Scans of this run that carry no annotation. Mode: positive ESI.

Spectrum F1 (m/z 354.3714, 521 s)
{"data": {"85.1001": 6,"95.0834": 6,"121.0964": 6,"130.1209": 4,"131.0747": 5,"144.0857": 5,"149.1338": 5,"173.0401": 4,"174.1339": 6,"213.1675": 7,"215.1412": 6,"233.1081": 4,"243.1706": 4,"243.2923": 4,"285.2962": 6,"305.6917": 7,"310.1878": 5,"312.3140": 5,"337.2531": 7,"352.2172": 4,"352.3615": 4,"354.3749": 100}}

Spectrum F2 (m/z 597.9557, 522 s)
{"data": {"81.0282": 32,"87.0422": 68,"99.0788": 23,"101.0944": 19,"115.1116": 78,"116.1161": 18,"117.0896": 89,"125.1303": 20,"173.1511": 100,"175.1287": 22,"214.1537": 41,"231.1958": 31,"232.1920": 20,"233.1656": 20,"243.1731": 40,"272.2003": 18,"281.2465": 18,"289.2325": 34,"339.3267": 65,"340.3232": 24,"487.3331": 24,"596.4318": 40}}

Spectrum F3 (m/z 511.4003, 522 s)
{"data": {"79.0629": 5,"89.0573": 5,"116.0693": 5,"117.0912": 6,"125.0420": 4,"130.0809": 5,"133.0811": 7,"153.1321": 4,"234.2018": 4,"256.2590": 6,"283.1772": 4,"283.2596": 5,"405.1655": 5,"407.1871": 5,"424.2637": 5,"508.2506": 5,"508.4839": 5,"508.5448": 100,"509.1985": 5,"509.4108": 6,"509.5437": 30,"511.3994": 98}}

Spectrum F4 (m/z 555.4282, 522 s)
{"data": {"89.0577": 100,"124.0877": 46,"133.0997": 63,"153.1273": 49,"159.1032": 37,"163.1519": 38,"165.0904": 60,"165.1253": 51,"202.1641": 38,"203.1254": 55,"208.2202": 41,"251.1510": 46,"255.2126": 37,"282.2880": 49,"314.2789": 40,"330.2760": 41,"363.2168": 41,"373.3863": 38,"447.3638": 43,"518.4515": 40,"537.4791": 43,"538.4564": 52}}

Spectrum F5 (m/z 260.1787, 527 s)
{"data": {"143.0780": 6,"146.0554": 5,"147.0659": 4,"160.0330": 6,"166.1430": 7,"172.7874": 6,"175.0624": 100,"176.0648": 9,"188.0210": 11,"188.0704": 32,"200.1064": 9,"242.2522": 8,"258.2847": 8}}

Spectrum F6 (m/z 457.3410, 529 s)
{"data": {"85.0628": 9,"93.0664": 7,"133.0979": 7,"137.0981": 8,"141.0866": 6,"164.9944": 7,"190.9021": 10,"213.1242": 8,"229.0500": 6,"231.1451": 8,"245.1885": 6,"285.1559": 9,"307.2470": 8,"315.1780": 6,"381.3497": 6,"399.3553": 7,"411.2767": 6,"436.4095": 7,"438.3678": 6,"453.1423": 7,"455.3420": 18,"457.3467": 100}}

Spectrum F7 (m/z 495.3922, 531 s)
{"data": {"85.0998": 11,"87.0418": 8,"98.9828": 100,"100.9883": 4,"116.9916": 3,"131.9901": 4,"143.1078": 3,"155.0061": 6,"161.1314": 4,"215.1761": 4,"267.1700": 21,"283.1769": 5,"290.1616": 3,"316.2353": 4,"325.2697": 5,"364.8354": 4,"435.3634": 22,"436.3644": 5,"457.3435": 5,"492.5217": 4,"493.2238": 7,"493.3841": 4}}

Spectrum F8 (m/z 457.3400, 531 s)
{"data": {"121.0639": 6,"138.0984": 5,"139.1521": 7,"155.0089": 5,"159.1215": 6,"171.0156": 7,"175.0611": 4,"185.1279": 4,"188.0412": 4,"191.0668": 5,"214.1720": 5,"215.1043": 5,"255.1167": 5,"285.2591": 5,"289.1687": 5,"290.1602": 4,"369.2137": 4,"395.3257": 4,"399.1165": 4,"423.3516": 8,"455.3352": 8,"457.3409": 100}}

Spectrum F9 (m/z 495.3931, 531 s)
{"data": {"85.1021": 4,"96.0871": 4,"97.1010": 3,"98.9829": 100,"99.1161": 6,"116.9931": 4,"135.1163": 3,"138.0884": 3,"159.9306": 4,"163.1414": 3,"166.0892": 3,"237.1083": 3,"254.2806": 4,"267.1760": 15,"275.1802": 3,"307.1862": 3,"435.3576": 20,"436.3595": 7,"448.4388": 3,"457.3474": 6,"492.4397": 3,"493.2230": 5}}

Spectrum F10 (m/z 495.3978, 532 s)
{"data": {"80.9741": 3,"87.0436": 5,"96.0897": 3,"98.9053": 3,"98.9829": 100,"99.0808": 3,"109.0985": 3,"116.9929": 5,"141.1303": 2,"187.0370": 3,"229.0563": 3,"267.1693": 19,"267.9608": 3,"277.8004": 3,"435.3650": 27,"436.3013": 3,"436.3560": 2,"437.3628": 4,"457.3438": 3,"475.3240": 3,"488.1257": 2,"493.5395": 7}}

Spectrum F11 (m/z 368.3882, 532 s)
{"data": {"88.0471": 8,"172.1630": 7,"188.1557": 5,"200.1999": 14,"228.2319": 6,"280.1565": 6,"281.0527": 7,"281.2181": 8,"285.0144": 8,"321.2702": 8,"325.3739": 9,"327.3443": 6,"349.1970": 5,"366.3438": 9,"368.3901": 100}}

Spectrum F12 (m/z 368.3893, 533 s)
{"data": {"93.0721": 6,"130.1611": 7,"146.1027": 6,"151.8669": 5,"157.0934": 6,"200.1990": 12,"223.1060": 5,"265.1916": 8,"272.2491": 6,"272.9662": 5,"282.8315": 5,"290.2953": 4,"293.2204": 3,"303.1987": 6,"324.8013": 7,"327.2077": 5,"337.2029": 6,"361.3504": 7,"366.3281": 4,"366.3867": 5,"368.3885": 100}}

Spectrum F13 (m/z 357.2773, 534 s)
{"data": {"81.0702": 8,"105.0675": 9,"108.0885": 8,"121.1096": 10,"133.0989": 12,"135.1186": 27,"147.1234": 9,"150.1326": 12,"161.1371": 19,"177.1221": 13,"177.1597": 10,"183.1313": 8,"185.1336": 9,"195.1368": 10,"201.1646": 16,"217.1917": 10,"247.1700": 10,"261.1839": 23,"272.1909": 9,"275.1954": 9,"355.2467": 12,"357.2786": 100}}

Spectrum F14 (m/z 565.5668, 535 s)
{"data": {"81.0285": 6,"89.0573": 10,"175.1320": 7,"186.1195": 10,"215.1435": 10,"231.0665": 7,"233.1748": 8,"235.1731": 8,"247.8323": 6,"281.2939": 16,"282.2783": 86,"283.2792": 13,"299.3062": 24,"302.2080": 7,"309.3223": 22,"310.3104": 100,"311.3130": 27,"312.3167": 6,"327.3322": 30,"435.3525": 6,"563.3398": 10,"565.5670": 100}}

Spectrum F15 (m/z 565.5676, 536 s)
{"data": {"113.0941": 4,"117.0886": 10,"132.1009": 4,"139.1167": 4,"194.1040": 4,"215.1469": 6,"227.8078": 4,"255.2649": 5,"281.2916": 12,"282.2791": 72,"283.2870": 10,"299.3011": 13,"309.3268": 17,"310.3098": 75,"311.3130": 12,"312.3203": 4,"327.3362": 7,"399.2487": 7,"429.2812": 7,"562.3240": 4,"563.3806": 10,"565.5659": 100}}

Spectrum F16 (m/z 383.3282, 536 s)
{"data": {"81.0690": 9,"87.0458": 21,"95.0862": 11,"97.0647": 9,"98.1043": 12,"117.0703": 11,"123.1446": 14,"133.0941": 9,"137.0979": 10,"147.0844": 9,"149.1256": 14,"253.1880": 11,"259.2059": 10,"269.2290": 11,"271.2043": 9,"297.1473": 15,"301.2564": 13,"338.2484": 9,"338.3406": 12,"339.3402": 9,"381.2968": 14,"383.3310": 100}}

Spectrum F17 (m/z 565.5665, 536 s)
{"data": {"81.0281": 5,"95.0854": 3,"117.0895": 6,"125.0982": 3,"133.0826": 3,"166.1297": 3,"175.1296": 3,"233.1684": 4,"273.1754": 3,"281.2950": 14,"282.2781": 45,"283.2820": 13,"299.3040": 16,"300.3058": 4,"309.3246": 8,"310.3102": 55,"311.3125": 15,"327.3309": 7,"380.2557": 3,"562.3259": 4,"563.3403": 4,"565.5667": 100}}

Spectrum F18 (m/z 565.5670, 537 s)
{"data": {"98.9823": 2,"99.0812": 4,"117.0926": 4,"186.1224": 3,"233.1709": 4,"279.2321": 2,"281.2966": 9,"282.2779": 61,"283.2820": 15,"299.3035": 16,"300.3005": 3,"309.3250": 17,"310.3088": 68,"311.3137": 19,"312.3159": 3,"327.3353": 12,"328.3362": 9,"562.3148": 2,"563.3332": 3,"563.3597": 3,"563.4981": 4,"565.5659": 100}}

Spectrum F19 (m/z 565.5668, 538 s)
{"data": {"117.0910": 3,"133.0884": 2,"165.0901": 2,"244.1697": 2,"273.1876": 2,"279.2292": 4,"280.2357": 3,"281.2931": 16,"282.2789": 61,"283.2812": 9,"299.3035": 15,"300.3136": 2,"309.3258": 13,"310.3095": 53,"311.3146": 16,"313.3185": 2,"327.3367": 13,"328.3395": 6,"547.5518": 3,"562.4886": 4,"563.4920": 4,"565.5659": 100}}

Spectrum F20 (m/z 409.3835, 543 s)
{"data": {"81.0653": 21,"98.9836": 100,"109.0987": 46,"116.0824": 14,"121.0984": 31,"123.1158": 17,"137.1290": 25,"149.1327": 24,"151.0771": 15,"159.1139": 27,"175.1442": 13,"201.1590": 19,"203.1865": 25,"205.1940": 21,"229.1943": 19,"253.1669": 18,"257.2287": 21,"259.2416": 28,"260.2468": 15,"271.2472": 25,"360.3763": 14,"407.3286": 25}}

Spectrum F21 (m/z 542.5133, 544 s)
{"data": {"112.0503": 10,"175.1310": 10,"193.1197": 10,"226.2554": 12,"231.1379": 10,"240.2684": 15,"252.2676": 33,"253.2616": 11,"256.2619": 13,"263.2116": 10,"270.2807": 18,"288.2885": 11,"299.2635": 10,"311.2930": 15,"426.3440": 11,"506.5053": 22,"507.5024": 15,"523.4727": 19,"524.5065": 86,"525.4958": 16,"540.5367": 27,"542.5162": 100}}

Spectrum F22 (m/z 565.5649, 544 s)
{"data": {"117.0906": 7,"146.1122": 2,"175.1334": 5,"233.1728": 3,"280.2288": 2,"281.2586": 2,"281.2942": 13,"282.2779": 59,"283.2815": 12,"284.2848": 2,"291.2095": 2,"299.3036": 14,"300.3089": 2,"309.3271": 10,"310.3107": 56,"311.3118": 10,"312.3213": 2,"327.3329": 15,"328.3411": 2,"562.4909": 4,"563.5134": 2,"565.5670": 100}}

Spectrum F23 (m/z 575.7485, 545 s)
{"data": {"81.0315": 14,"117.0880": 85,"118.0934": 20,"133.1018": 21,"157.1130": 17,"159.1163": 28,"175.1318": 100,"186.1249": 72,"233.1750": 75,"234.1839": 15,"273.1965": 18,"277.2164": 25,"279.2293": 18,"291.2202": 14,"296.2279": 20,"429.2863": 17,"505.3517": 19,"560.4738": 16,"572.4669": 15,"573.3693": 22,"573.4503": 15,"573.4988": 15}}

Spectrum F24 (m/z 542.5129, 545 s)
{"data": {"87.0426": 7,"117.0899": 7,"133.0716": 5,"133.1025": 4,"238.2572": 11,"252.2688": 18,"256.2541": 5,"267.2299": 5,"270.2773": 22,"274.2704": 7,"288.2996": 6,"344.2758": 5,"374.0835": 4,"506.4958": 16,"522.5371": 6,"523.5114": 6,"524.5022": 52,"525.5048": 12,"526.5121": 8,"540.4119": 7,"540.5334": 6,"542.5151": 100}}

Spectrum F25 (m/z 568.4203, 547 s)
{"data": {"89.0629": 2,"117.0900": 9,"146.1084": 2,"175.1296": 10,"233.1728": 7,"281.2957": 15,"282.2778": 82,"283.2824": 24,"284.2849": 3,"291.2130": 4,"299.3037": 13,"300.3084": 4,"309.3230": 19,"310.3098": 92,"311.3113": 21,"327.3358": 17,"328.3429": 2,"565.4392": 2,"565.5673": 100,"566.5688": 54,"568.4203": 4}}

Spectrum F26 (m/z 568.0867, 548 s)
{"data": {"117.0903": 8,"147.1101": 2,"158.1237": 2,"175.1335": 11,"233.1692": 6,"281.2927": 17,"282.2789": 100,"283.2844": 17,"291.2204": 2,"299.3015": 22,"300.3076": 6,"309.3244": 16,"310.3095": 94,"311.3136": 23,"327.2960": 2,"327.3368": 19,"328.3325": 3,"565.5654": 99,"566.5739": 39}}

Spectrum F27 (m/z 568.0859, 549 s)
{"data": {"117.0894": 15,"137.1295": 2,"157.1178": 2,"175.1324": 19,"233.1796": 5,"253.0736": 2,"269.2158": 2,"281.2944": 20,"282.2780": 83,"283.2820": 24,"299.3049": 20,"300.3153": 3,"309.3257": 18,"310.3097": 100,"311.3100": 15,"312.3185": 4,"327.3374": 22,"328.3354": 6,"349.2548": 2,"488.3651": 3,"565.5650": 90,"566.5690": 47}}

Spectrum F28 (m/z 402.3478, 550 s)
{"data": {"109.1007": 4,"133.0912": 7,"136.0491": 7,"137.0611": 8,"138.0660": 11,"163.0762": 3,"173.1328": 3,"175.1126": 5,"177.0900": 11,"189.1610": 3,"191.1068": 4,"242.9855": 4,"263.1810": 3,"286.1789": 3,"300.1638": 3,"342.3308": 3,"358.0534": 3,"373.6945": 3,"399.3740": 3,"400.2350": 9,"400.3607": 22,"402.3466": 100}}

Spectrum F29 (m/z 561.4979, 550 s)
{"data": {"93.0703": 7,"95.0834": 11,"124.0844": 23,"133.0968": 5,"165.0892": 22,"205.1257": 4,"248.2342": 5,"279.2322": 9,"281.2923": 16,"282.2787": 97,"299.3038": 15,"302.3441": 6,"307.2577": 8,"309.2798": 6,"309.3251": 12,"310.3084": 100,"327.3374": 17,"367.3579": 5,"483.3561": 6,"543.4690": 6,"559.3826": 41,"559.4622": 9}}

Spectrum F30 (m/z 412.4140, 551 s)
{"data": {"81.0691": 4,"83.0848": 4,"88.8633": 5,"111.1170": 4,"125.1196": 4,"134.1050": 4,"145.0664": 4,"147.1143": 4,"158.0790": 5,"177.0830": 3,"201.1627": 4,"217.1509": 4,"231.1763": 4,"310.2706": 4,"393.2869": 3,"394.3967": 4,"395.3708": 4,"396.3971": 8,"410.3526": 9,"410.4096": 5,"410.4503": 6,"412.4162": 100}}

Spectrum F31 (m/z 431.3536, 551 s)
{"data": {"98.9831": 74,"119.0820": 4,"123.1135": 4,"137.0950": 4,"151.0725": 7,"163.1086": 10,"165.0900": 52,"166.0941": 5,"167.0701": 7,"173.0931": 4,"173.1282": 5,"177.0895": 7,"179.1075": 5,"180.1107": 3,"191.1055": 14,"205.1232": 7,"219.1341": 6,"233.1502": 4,"291.3106": 4,"411.3528": 4,"429.3737": 100,"431.3510": 26}}

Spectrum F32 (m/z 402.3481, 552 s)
{"data": {"97.0959": 5,"116.9934": 5,"121.0646": 4,"124.1175": 4,"136.0525": 6,"137.0577": 33,"138.0653": 16,"139.0730": 5,"145.0732": 9,"150.0682": 14,"163.0760": 5,"177.0892": 37,"191.1142": 4,"245.1852": 5,"344.3479": 4,"365.2340": 4,"367.3684": 6,"382.3364": 9,"400.2227": 5,"400.2738": 11,"400.3647": 15,"402.3494": 100}}

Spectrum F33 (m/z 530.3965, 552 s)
{"data": {"164.0830": 14,"165.0895": 47,"166.0945": 8,"205.1227": 3,"265.1062": 18,"266.1087": 3,"430.3802": 100,"431.3847": 33,"432.3864": 7,"510.4764": 3,"530.3954": 6}}

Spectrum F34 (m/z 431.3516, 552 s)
{"data": {"98.9830": 100,"121.0656": 8,"149.0961": 8,"151.0765": 8,"164.0849": 22,"165.0509": 12,"165.0906": 97,"166.0920": 11,"167.0686": 45,"177.0904": 11,"177.1235": 6,"188.0809": 7,"189.0853": 8,"191.1003": 7,"205.1208": 15,"207.1003": 7,"233.1537": 7,"413.3448": 7,"429.2856": 12,"429.3268": 9,"429.3730": 74,"431.3524": 72}}

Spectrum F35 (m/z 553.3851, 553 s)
{"data": {"81.0697": 18,"85.1005": 10,"87.0422": 9,"99.1189": 12,"119.0877": 10,"121.1001": 17,"135.1125": 15,"140.9588": 9,"145.0996": 9,"177.1615": 10,"191.1476": 11,"234.1380": 10,"297.2480": 15,"327.1922": 10,"415.2253": 9,"493.2518": 10,"532.5217": 9,"550.4040": 15,"551.3547": 19,"551.4183": 20,"551.5104": 10,"553.3871": 100}}

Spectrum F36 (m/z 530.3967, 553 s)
{"data": {"136.0860": 2,"149.0939": 3,"164.0823": 14,"165.0899": 45,"166.0936": 6,"205.1212": 4,"265.1053": 18,"266.1073": 3,"430.3802": 100,"431.3840": 39,"432.3882": 7,"530.3975": 6}}

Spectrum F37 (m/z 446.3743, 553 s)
{"data": {"83.0836": 6,"85.1004": 5,"139.0732": 7,"161.0587": 8,"164.0834": 15,"165.0905": 37,"176.0824": 10,"181.0804": 5,"189.0890": 11,"191.1043": 14,"203.1046": 21,"204.1114": 21,"205.1212": 14,"217.1208": 18,"221.1145": 6,"289.2846": 7,"307.2935": 8,"312.3008": 6,"427.3570": 15,"428.3653": 100,"429.3706": 29,"446.3730": 38}}

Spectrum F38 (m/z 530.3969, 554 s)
{"data": {"149.0961": 3,"164.0823": 11,"165.0899": 45,"166.0943": 4,"205.1187": 3,"265.1068": 19,"266.1079": 3,"430.3798": 100,"431.3835": 33,"432.3875": 5,"530.3973": 5}}

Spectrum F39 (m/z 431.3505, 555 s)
{"data": {"98.9828": 60,"137.0956": 5,"149.0946": 8,"163.1119": 12,"164.0826": 5,"165.0895": 96,"166.0939": 11,"167.0697": 13,"175.1126": 4,"177.0907": 7,"179.0699": 4,"191.1035": 8,"205.1196": 6,"207.0982": 6,"219.1329": 4,"267.1728": 5,"275.2021": 3,"403.3658": 6,"413.3411": 3,"429.2895": 7,"429.3722": 100,"431.3510": 63}}

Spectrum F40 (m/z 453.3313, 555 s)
{"data": {"85.1011": 3,"98.9826": 14,"99.9892": 2,"128.1029": 4,"137.1319": 2,"163.1462": 6,"173.1282": 4,"183.1113": 2,"187.0354": 54,"188.0387": 3,"215.1721": 4,"221.1267": 5,"268.1693": 3,"384.2408": 5,"410.9776": 2,"435.3639": 3,"436.3715": 2,"448.2138": 5,"450.3613": 4,"451.2637": 4,"451.3866": 4,"453.3345": 100}}

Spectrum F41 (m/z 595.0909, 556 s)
{"data": {"79.0664": 12,"81.0293": 11,"90.0561": 9,"99.0758": 13,"100.0842": 11,"101.0900": 11,"117.0903": 100,"137.1048": 10,"165.0917": 21,"175.1327": 47,"186.1216": 22,"204.1524": 24,"233.1749": 40,"274.1930": 11,"285.0043": 10,"309.3216": 17,"310.3104": 22,"327.3393": 24,"331.2078": 21,"354.2452": 11,"532.4142": 38,"592.5778": 13}}

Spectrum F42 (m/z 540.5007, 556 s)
{"data": {"87.0372": 16,"100.0842": 9,"165.0891": 8,"172.1148": 8,"197.0891": 8,"253.1873": 9,"269.2657": 10,"273.1013": 9,"281.3009": 9,"282.2784": 100,"283.2850": 30,"285.0084": 8,"286.2721": 12,"298.2736": 8,"299.3072": 26,"311.2875": 8,"365.1454": 11,"422.4649": 9,"522.4896": 16,"537.2568": 23,"537.5443": 24,"538.5164": 12}}

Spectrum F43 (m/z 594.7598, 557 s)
{"data": {"81.0323": 12,"101.0972": 17,"115.0730": 18,"117.0891": 100,"137.1075": 13,"157.1212": 11,"165.0939": 16,"175.0116": 12,"175.1294": 75,"176.1303": 13,"179.1896": 10,"215.1365": 14,"233.1719": 74,"244.1663": 17,"259.8427": 16,"262.2037": 12,"273.1822": 16,"291.2155": 28,"313.2030": 12,"322.3270": 10,"334.2361": 11,"499.2836": 12}}

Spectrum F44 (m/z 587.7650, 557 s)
{"data": {"115.0759": 15,"117.0903": 62,"137.1054": 20,"153.0862": 8,"175.1305": 100,"176.1316": 10,"204.1531": 28,"217.1518": 8,"233.1729": 34,"277.0087": 10,"283.2368": 8,"291.2076": 13,"312.2971": 8,"324.1272": 8,"334.2451": 14,"350.2569": 8,"366.2581": 8,"483.3402": 8,"531.4118": 13,"571.4827": 10,"585.4826": 16,"586.0510": 12}}

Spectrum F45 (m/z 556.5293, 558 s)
{"data": {"81.0695": 5,"87.0415": 4,"124.0841": 18,"165.0879": 4,"240.2700": 5,"252.2677": 12,"268.2629": 4,"270.2790": 30,"271.2805": 4,"282.2813": 3,"288.2830": 4,"520.5141": 14,"521.5101": 5,"538.5209": 46,"539.5249": 24,"540.5289": 3,"553.2311": 3,"553.3925": 8,"554.3810": 15,"554.4284": 11,"554.5182": 4,"556.5306": 100}}

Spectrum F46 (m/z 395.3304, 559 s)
{"data": {"111.1159": 8,"125.1322": 15,"133.0824": 10,"145.1014": 8,"148.0830": 7,"150.1309": 8,"159.1126": 5,"164.1024": 7,"175.1058": 5,"175.1450": 5,"195.1175": 10,"199.1411": 5,"214.0371": 5,"253.1886": 6,"284.2997": 6,"295.2439": 6,"393.0525": 6,"393.2060": 20,"395.3294": 100}}

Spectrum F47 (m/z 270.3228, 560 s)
{"data": {"85.1005": 94,"133.0731": 66,"148.0851": 94,"149.0666": 72,"163.1087": 59,"206.8682": 100}}

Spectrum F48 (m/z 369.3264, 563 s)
{"data": {"79.0555": 8,"133.1042": 5,"146.0998": 5,"161.0701": 7,"171.0878": 5,"171.1142": 4,"186.1132": 27,"187.1210": 44,"188.1232": 11,"190.1675": 6,"199.1224": 14,"213.1610": 4,"215.1771": 6,"281.0381": 5,"308.2505": 4,"329.2485": 6,"339.3686": 6,"354.3005": 14,"367.0550": 7,"367.3148": 7,"367.3771": 8,"369.3282": 100}}

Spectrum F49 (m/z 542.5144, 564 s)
{"data": {"97.1023": 3,"123.1168": 4,"240.2643": 7,"252.2668": 32,"253.2675": 9,"254.2345": 4,"270.2793": 37,"271.2811": 6,"272.2610": 12,"273.2629": 4,"477.5180": 4,"488.4863": 3,"506.4912": 9,"507.4939": 6,"524.4261": 3,"524.5010": 92,"525.5061": 38,"526.5134": 4,"540.3995": 4,"540.4384": 7,"540.5383": 6,"542.5156": 100}}

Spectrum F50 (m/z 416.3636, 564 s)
{"data": {"83.0836": 3,"119.0145": 4,"123.0808": 6,"123.1161": 3,"135.0791": 7,"150.0720": 5,"151.0752": 64,"152.0773": 9,"161.0951": 3,"163.0685": 4,"163.1076": 3,"177.0890": 9,"191.1053": 11,"192.1064": 7,"220.1536": 3,"257.2248": 3,"373.3179": 4,"387.3287": 6,"397.3925": 3,"414.3032": 6,"414.3730": 11,"416.3603": 100}}

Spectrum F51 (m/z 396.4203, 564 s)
{"data": {"109.0628": 3,"123.0763": 2,"133.0993": 3,"135.1145": 3,"145.0977": 2,"154.1530": 2,"161.0954": 7,"172.1668": 2,"173.1323": 3,"175.1138": 2,"199.0690": 3,"200.2020": 3,"211.1390": 3,"215.1624": 3,"256.2712": 2,"266.1481": 3,"284.2964": 3,"299.1484": 2,"339.1769": 3,"350.8942": 3,"380.3316": 2,"396.4193": 100}}

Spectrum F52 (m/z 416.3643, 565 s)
{"data": {"111.1216": 1,"119.0862": 1,"123.0804": 6,"135.0815": 2,"137.0579": 2,"150.0647": 9,"151.0740": 59,"152.0776": 5,"161.0948": 1,"164.0819": 3,"177.0902": 3,"179.1032": 2,"191.1069": 19,"192.1076": 2,"205.1207": 4,"219.1390": 1,"262.1881": 1,"339.2630": 1,"414.3064": 4,"414.3792": 6,"416.3632": 100}}

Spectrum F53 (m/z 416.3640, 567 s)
{"data": {"85.0980": 1,"105.0717": 1,"121.0655": 1,"123.0787": 3,"135.0760": 1,"137.0587": 1,"138.0696": 2,"150.0658": 9,"151.0741": 53,"152.0814": 4,"153.0790": 2,"163.0742": 1,"164.0795": 1,"177.0896": 5,"191.1073": 11,"205.1230": 5,"219.1429": 2,"233.1462": 1,"414.2856": 1,"414.3809": 4,"416.3643": 100}}

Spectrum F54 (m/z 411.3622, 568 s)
{"data": {"97.0640": 12,"109.0638": 6,"109.0780": 6,"109.0988": 13,"121.0635": 16,"123.1165": 9,"125.1306": 11,"129.0741": 8,"145.0977": 12,"147.1147": 12,"151.0767": 7,"165.0917": 13,"175.1486": 12,"191.1784": 6,"197.1295": 8,"203.1850": 7,"229.1622": 15,"313.2470": 10,"351.1888": 9,"380.1889": 8,"409.3423": 11,"411.3639": 100}}

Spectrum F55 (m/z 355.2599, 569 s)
{"data": {"83.0477": 14,"95.0835": 8,"99.0848": 9,"107.0896": 8,"119.0815": 13,"120.0894": 8,"128.1092": 8,"143.0821": 10,"159.1145": 9,"171.1142": 9,"189.1649": 9,"199.1445": 14,"205.1135": 7,"215.1780": 12,"227.1771": 16,"238.2470": 8,"245.1544": 17,"313.2263": 9,"336.3185": 8,"337.2625": 8,"353.1999": 16,"355.2627": 100}}

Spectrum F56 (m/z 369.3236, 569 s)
{"data": {"80.9467": 2,"135.0012": 1,"145.0979": 1,"157.0784": 1,"172.0982": 1,"173.1085": 1,"184.0925": 1,"184.1714": 1,"186.1146": 2,"186.1554": 2,"187.1227": 22,"188.1262": 2,"199.1217": 5,"200.1304": 2,"213.1361": 4,"267.9248": 1,"271.2401": 1,"307.3246": 1,"341.2992": 2,"354.2775": 2,"367.3050": 1,"369.3258": 100}}

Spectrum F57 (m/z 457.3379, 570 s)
{"data": {"180.0987": 5,"188.0310": 9,"209.0227": 5,"245.1291": 6,"254.1961": 7,"411.2409": 5,"414.3769": 5,"427.3528": 7,"438.3752": 7,"441.3188": 5,"454.3201": 6,"455.0621": 6,"455.3306": 5,"457.3428": 100}}

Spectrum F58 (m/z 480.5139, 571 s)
{"data": {"98.9824": 48,"116.9933": 10,"149.0899": 9,"159.1152": 10,"173.1328": 9,"183.1120": 8,"211.1077": 9,"223.1043": 8,"227.2020": 11,"228.2333": 21,"254.2484": 10,"256.2677": 25,"259.1455": 7,"267.1621": 7,"311.2579": 6,"435.3664": 12,"436.3630": 14,"437.8756": 7,"463.4559": 7,"465.3325": 11,"478.4022": 7,"480.5139": 100}}

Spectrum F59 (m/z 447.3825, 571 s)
{"data": {"111.1148": 3,"135.0783": 17,"136.0801": 4,"139.0757": 3,"149.0955": 3,"153.0926": 3,"163.0746": 14,"165.0895": 47,"166.1014": 2,"167.0672": 2,"167.1388": 3,"175.1063": 2,"181.0866": 5,"203.1009": 2,"399.2335": 3,"403.3807": 2,"429.3735": 43,"430.3750": 11,"445.2381": 38,"445.3278": 3,"445.3696": 3,"447.3836": 100}}

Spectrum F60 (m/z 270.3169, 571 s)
{"data": {"85.0994": 3,"184.0745": 4,"270.3141": 100}}

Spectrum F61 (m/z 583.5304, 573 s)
{"data": {"85.0995": 3,"95.0839": 2,"135.1157": 5,"139.1107": 2,"149.1313": 3,"153.1275": 4,"157.1227": 3,"163.1457": 4,"177.1629": 3,"199.1693": 3,"213.1876": 2,"247.2407": 8,"248.2434": 2,"265.2520": 43,"266.2540": 10,"283.2623": 100,"284.2673": 14,"299.2580": 5,"300.2632": 2,"529.4980": 5,"547.5098": 6,"548.5162": 3}}

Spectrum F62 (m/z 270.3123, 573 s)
{"data": {"119.0785": 5,"120.0439": 6,"178.9738": 2,"179.1624": 4,"182.1053": 5,"230.0871": 5,"251.1416": 4,"270.3140": 100}}

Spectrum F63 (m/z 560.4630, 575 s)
{"data": {"81.0283": 14,"81.0673": 16,"95.0855": 13,"105.0600": 14,"117.0906": 13,"124.0872": 100,"164.1572": 18,"165.0911": 44,"166.0975": 17,"213.1831": 13,"262.2506": 89,"264.2648": 32,"282.2836": 14,"295.1371": 20,"310.3014": 14,"429.7832": 14,"457.2803": 13,"515.3156": 42,"544.5093": 27,"545.4892": 14,"557.5333": 35,"560.4683": 47}}

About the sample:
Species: Homo sapiens
Instrument: maXis impact HD
Study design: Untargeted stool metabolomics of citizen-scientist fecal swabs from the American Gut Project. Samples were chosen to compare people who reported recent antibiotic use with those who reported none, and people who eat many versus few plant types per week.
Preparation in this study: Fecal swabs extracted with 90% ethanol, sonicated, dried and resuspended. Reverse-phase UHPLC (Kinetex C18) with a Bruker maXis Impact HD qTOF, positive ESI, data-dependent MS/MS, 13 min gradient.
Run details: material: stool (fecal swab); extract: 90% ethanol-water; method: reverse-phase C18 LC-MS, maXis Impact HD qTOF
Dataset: American Gut Phase 1 - Metabolomics
MassIVE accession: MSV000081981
